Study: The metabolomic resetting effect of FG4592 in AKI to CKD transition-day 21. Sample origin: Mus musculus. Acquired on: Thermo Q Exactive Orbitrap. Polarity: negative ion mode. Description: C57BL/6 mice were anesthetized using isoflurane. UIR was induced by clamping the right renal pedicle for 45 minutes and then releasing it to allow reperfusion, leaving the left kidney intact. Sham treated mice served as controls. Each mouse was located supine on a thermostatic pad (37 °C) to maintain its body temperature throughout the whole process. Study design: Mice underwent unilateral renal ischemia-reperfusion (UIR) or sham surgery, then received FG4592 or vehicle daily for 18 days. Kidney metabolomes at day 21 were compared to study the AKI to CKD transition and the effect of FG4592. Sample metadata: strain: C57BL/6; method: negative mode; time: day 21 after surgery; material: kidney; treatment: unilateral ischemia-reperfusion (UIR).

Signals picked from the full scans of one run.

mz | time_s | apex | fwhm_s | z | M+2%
446.970 | 31 | 1.6e5 | 4 | - | -
241.083 | 31 | 1.1e5 | 13 | - | -
92.673 | 31 | 6.6e4 | 4 | - | -
287.166 | 31 | 5.7e4 | 32 | - | -
218.103 | 31 | 5.2e4 | 46 | - | -
112.984 | 34 | 5.9e5 | 11 | - | -
148.043 | 34 | 3.2e5 | 14 | - | -
144.044 | 34 | 1.6e5 | 49 | - | -
115.039 | 34 | 1.4e5 | 32 | - | -
114.018 | 34 | 9.3e4 | 24 | - | -
109.039 | 34 | 5.4e4 | 9 | - | -
161.044 | 34 | 5.9e5 | 39 | - | -
125.034 | 34 | 3.6e5 | 18 | - | -
118.050 | 34 | 3.2e5 | 8 | 1 | 4
197.066 | 34 | 8.4e4 | 35 | - | -
118.926 | 34 | 8.4e4 | 32 | - | -
194.896 | 34 | 6.0e4 | 8 | - | -
143.070 | 34 | 5.0e4 | 15 | - | -
159.978 | 34 | 4.3e4 | 19 | - | -
200.029 | 34 | 4.2e4 | 11 | - | -
153.066 | 34 | 3.7e4 | 16 | - | -
103.002 | 34 | 3.5e4 | 8 | - | -
194.082 | 34 | 2.8e4 | 12 | - | -
136.890 | 36 | 6.4e5 | 8 | - | -
122.023 | 36 | 3.2e5 | 8 | - | -
87.007 | 36 | 2.9e5 | 8 | - | -
117.927 | 36 | 2.7e5 | 33 | - | -
116.034 | 36 | 2.4e5 | 8 | - | -
171.019 | 36 | 2.2e5 | 26 | 1 | -
162.019 | 36 | 1.4e5 | 40 | - | -
114.933 | 36 | 1.3e5 | 33 | - | -
141.029 | 36 | 1.0e5 | 38 | - | -
161.035 | 36 | 5.7e4 | 11 | - | -
146.081 | 36 | 5.2e4 | 9 | - | -
157.050 | 36 | 4.1e4 | 30 | - | -
119.024 | 36 | 3.7e4 | 12 | - | -
145.086 | 36 | 3.2e4 | 14 | - | -
168.835 | 36 | 3.1e4 | 8 | - | -
135.894 | 37 | 2.7e5 | 38 | - | -
126.030 | 37 | 2.3e5 | 14 | - | -
132.899 | 37 | 1.0e5 | 36 | - | -
137.891 | 37 | 9.0e4 | 17 | - | -
351.861 | 37 | 7.4e4 | 32 | - | -
194.896 | 37 | 6.2e4 | 13 | - | -
194.913 | 37 | 5.8e4 | 11 | - | -
170.832 | 37 | 4.1e4 | 8 | - | -
213.879 | 37 | 3.9e4 | 29 | - | -
201.124 | 37 | 3.3e4 | 37 | - | -
238.870 | 37 | 3.3e4 | 32 | - | -
196.984 | 37 | 2.6e4 | 18 | - | -
124.039 | 39 | 3.1e5 | 10 | - | -
147.029 | 39 | 1.5e5 | 11 | - | -
100.003 | 39 | 4.0e4 | 14 | - | -
156.029 | 39 | 3.0e4 | 33 | - | -
144.065 | 40 | 2.6e5 | 16 | - | -
131.034 | 40 | 2.0e5 | 11 | 1 | 7
149.023 | 40 | 7.4e4 | 44 | - | -
166.050 | 40 | 6.8e4 | 47 | - | -
177.030 | 40 | 4.2e4 | 18 | - | -
170.081 | 40 | 4.0e4 | 18 | - | -
123.019 | 40 | 3.7e4 | 37 | - | -
134.035 | 40 | 3.4e4 | 22 | - | -
112.014 | 41 | 7.0e4 | 44 | - | -
286.081 | 41 | 2.7e4 | 9 | - | -
128.031 | 42 | 3.2e4 | 9 | - | -
134.046 | 42 | 5.7e5 | 1 | - | -
121.028 | 42 | 4.3e5 | 45 | - | -
87.007 | 42 | 4.1e5 | 9 | - | -
208.934 | 42 | 3.3e5 | 31 | - | -
117.018 | 42 | 2.8e5 | 12 | 1 | -
131.034 | 42 | 2.1e5 | 5 | - | -
123.007 | 42 | 1.2e5 | 47 | - | -
286.913 | 42 | 8.8e4 | 25 | - | -
147.065 | 42 | 5.6e4 | 38 | - | -
167.034 | 42 | 5.0e4 | 37 | - | -
167.045 | 42 | 3.8e4 | 36 | - | -
212.999 | 42 | 3.2e4 | 18 | - | -
179.045 | 42 | 3.1e4 | 30 | - | -
174.022 | 42 | 2.9e4 | 9 | - | -
184.097 | 42 | 2.5e4 | 4 | - | -
215.009 | 43 | 4.8e5 | 52 | - | -
137.023 | 43 | 3.4e5 | 3 | - | -
118.050 | 43 | 2.5e5 | 4 | - | -
127.014 | 43 | 2.3e5 | 14 | - | -
129.054 | 43 | 1.4e5 | 14 | - | -
116.034 | 43 | 2.5e5 | 6 | - | -
88.002 | 43 | 4.3e4 | 43 | - | -
303.084 | 43 | 4.8e4 | 38 | - | -
134.046 | 44 | 5.4e5 | 22 | - | -
118.050 | 44 | 2.3e5 | 2 | - | -
138.027 | 44 | 3.2e4 | 43 | - | -
164.071 | 44 | 4.3e5 | 2 | - | -
216.013 | 44 | 6.1e4 | 30 | - | -
232.924 | 44 | 5.0e4 | 29 | - | -
160.061 | 44 | 4.7e4 | 35 | - | -
138.030 | 44 | 4.2e4 | 36 | - | -
98.035 | 44 | 2.6e4 | 13 | - | -
340.796 | 44 | 2.5e4 | 8 | - | -
172.957 | 44 | 2.0e5 | 32 | - | -
140.985 | 44 | 1.4e5 | 41 | - | -
200.092 | 44 | 3.0e4 | 14 | - | -
125.042 | 44 | 2.9e4 | 35 | - | -
129.018 | 45 | 2.2e5 | 15 | - | -
240.871 | 45 | 4.4e4 | 32 | - | -
198.077 | 45 | 2.8e4 | 16 | - | -
122.023 | 45 | 4.3e5 | 4 | - | -
147.029 | 45 | 1.8e5 | 11 | - | -
210.931 | 45 | 1.3e5 | 31 | - | -
91.002 | 45 | 9.1e4 | 14 | - | -
313.932 | 45 | 4.0e4 | 28 | - | -
193.910 | 45 | 3.8e4 | 31 | - | -
109.028 | 45 | 3.7e4 | 19 | - | -
194.893 | 45 | 2.6e4 | 12 | - | -
188.035 | 45 | 2.6e4 | 17 | - | -
112.984 | 45 | 4.6e5 | 23 | - | -
137.023 | 45 | 3.3e5 | 4 | - | -
350.861 | 45 | 2.6e5 | 32 | - | -
118.050 | 45 | 2.5e5 | 1 | - | -
129.054 | 45 | 1.5e5 | 3 | - | -
270.889 | 45 | 9.1e4 | 32 | - | -
151.050 | 45 | 7.7e4 | 34 | - | -
163.014 | 45 | 4.3e4 | 37 | - | -
132.922 | 45 | 4.2e4 | 33 | - | -
209.934 | 45 | 3.6e4 | 31 | - | -
139.002 | 46 | 4.8e4 | 41 | - | -
162.030 | 46 | 3.4e4 | 28 | - | -
164.071 | 46 | 4.3e5 | 19 | - | -
148.060 | 46 | 8.1e4 | 46 | - | -
190.014 | 46 | 6.0e4 | 38 | - | -
428.838 | 46 | 5.5e4 | 32 | - | -
94.028 | 46 | 2.6e4 | 15 | - | -
118.050 | 47 | 2.5e5 | 3 | - | -
126.030 | 47 | 2.0e5 | 9 | - | -
112.003 | 47 | 4.6e4 | 30 | - | -
189.030 | 47 | 3.2e4 | 18 | - | -
132.011 | 47 | 3.0e4 | 23 | - | -
290.894 | 47 | 3.0e4 | 15 | - | -
215.032 | 47 | 5.5e4 | 32 | - | -
117.018 | 48 | 2.8e5 | 5 | - | -
131.034 | 48 | 2.1e5 | 4 | - | -
122.023 | 48 | 4.3e5 | 3 | - | -
144.065 | 48 | 2.3e5 | 3 | - | -
119.034 | 48 | 9.8e4 | 15 | - | -
129.018 | 48 | 2.0e5 | 4 | - | -
87.007 | 49 | 3.9e5 | 2 | - | -
225.113 | 49 | 3.3e4 | 16 | - | -
352.858 | 49 | 3.7e4 | 32 | - | -
253.093 | 50 | 4.7e4 | 43 | - | -
118.050 | 50 | 2.0e5 | 2 | 1 | -
194.896 | 50 | 6.4e4 | 8 | - | -
173.957 | 50 | 2.6e4 | 8 | - | -
274.888 | 50 | 2.5e4 | 11 | - | -
129.018 | 50 | 2.0e5 | 1 | - | -
123.027 | 50 | 3.7e4 | 40 | - | -
137.023 | 50 | 3.2e5 | 5 | - | -
116.034 | 50 | 2.4e5 | 2 | - | -
129.054 | 50 | 1.5e5 | 4 | - | -
194.897 | 50 | 6.3e4 | 6 | - | -
195.909 | 50 | 4.4e4 | 5 | - | -
170.045 | 51 | 5.3e4 | 44 | - | -
124.039 | 51 | 3.3e5 | 11 | - | -
144.065 | 51 | 2.4e5 | 11 | - | -
87.007 | 51 | 4.3e5 | 3 | 1 | -
117.018 | 51 | 2.9e5 | 3 | - | -
116.034 | 51 | 2.7e5 | 2 | - | -
118.050 | 51 | 2.2e5 | 3 | - | -
131.034 | 51 | 2.2e5 | 3 | - | -
285.078 | 51 | 1.2e5 | 53 | - | -
275.881 | 51 | 2.8e4 | 18 | - | -
159.085 | 52 | 3.3e4 | 19 | - | -
195.050 | 52 | 9.4e4 | 35 | - | -
171.946 | 52 | 4.8e4 | 33 | - | -
218.963 | 53 | 4.4e4 | 30 | - | -
226.966 | 53 | 2.8e4 | 3 | - | -
134.895 | 53 | 3.7e4 | 6 | - | -
116.034 | 53 | 2.5e5 | 1 | - | -
194.915 | 53 | 7.3e4 | 32 | - | -
122.023 | 54 | 4.5e5 | 5 | - | -
137.023 | 54 | 3.3e5 | 3 | - | -
151.025 | 54 | 2.4e5 | 28 | - | -
235.953 | 54 | 7.3e4 | 30 | - | -
288.910 | 54 | 4.6e4 | 29 | - | -
368.872 | 54 | 2.8e4 | 25 | - | -
118.931 | 54 | 2.7e4 | 28 | - | -
133.013 | 54 | 1.0e5 | 23 | - | -
164.034 | 54 | 7.1e4 | 47 | - | -
195.909 | 54 | 3.8e4 | 2 | - | -
182.045 | 54 | 2.7e4 | 14 | - | -
234.872 | 56 | 3.0e4 | 25 | - | -
117.018 | 57 | 2.5e5 | 5 | - | -
131.034 | 57 | 2.1e5 | 7 | - | -
129.054 | 57 | 1.7e5 | 11 | - | -
137.023 | 57 | 3.1e5 | 4 | - | -
127.014 | 57 | 2.1e5 | 15 | - | -
133.013 | 57 | 1.0e5 | 4 | - | -
161.023 | 57 | 3.2e4 | 43 | - | -
196.903 | 59 | 3.6e5 | 33 | - | -
122.023 | 61 | 4.7e5 | 15 | - | -
273.884 | 61 | 3.6e5 | 33 | - | -
124.039 | 61 | 3.4e5 | 11 | - | -
